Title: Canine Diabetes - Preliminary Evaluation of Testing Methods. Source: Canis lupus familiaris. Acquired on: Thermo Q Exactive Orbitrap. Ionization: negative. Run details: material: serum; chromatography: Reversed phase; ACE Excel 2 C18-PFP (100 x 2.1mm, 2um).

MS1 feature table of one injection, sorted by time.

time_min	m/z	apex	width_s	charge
7.31	99.0449	1.2e5	2	-
7.31	143.0350	9.6e4	2	-
7.31	93.0335	7.1e5	1	-
7.33	79.9564	4.3e5	1	-
7.33	284.0238	1.4e5	2	-
7.33	327.0293	8.7e4	4	-
7.34	259.1298	6.5e5	2	1
7.34	116.0353	1.4e5	117	-
7.34	346.9388	1.1e5	4	-
7.34	261.0078	1.0e5	2	-
7.34	180.0415	8.9e4	80	-
7.35	284.9685	5.8e5	5	1
7.35	232.9464	2.2e5	6	-
7.35	318.9212	1.4e5	5	-
7.35	161.8423	1.1e5	6	-
7.35	394.0446	9.8e4	4	-
7.36	158.8465	2.8e5	6	-
7.36	564.9520	8.7e4	4	-
7.36	193.8150	1.0e5	2	-
7.36	498.9299	8.9e4	4	-
7.36	255.8225	2.8e5	2	-
7.36	201.8019	2.4e5	2	-
7.36	257.8189	2.2e5	3	-
7.36	364.0165	1.2e5	3	-
7.36	558.9349	8.3e4	3	-
7.37	230.9495	5.6e5	6	-
7.37	308.9662	2.5e5	11	-
7.37	430.9425	2.4e5	4	-
7.37	166.8332	1.5e5	6	-
7.37	436.9596	1.1e5	4	-
7.37	252.9479	5.9e5	4	-
7.37	346.9899	5.8e5	4	1
7.37	173.2289	2.8e5	3	-
7.37	152.0466	2.1e5	86	-
7.37	234.9909	1.7e5	5	-
7.37	164.0473	1.2e5	5	-
7.37	124.0516	1.0e5	44	-
7.37	212.9832	8.9e4	5	-
7.38	370.9372	2.1e5	6	-
7.38	292.9206	1.3e5	5	-
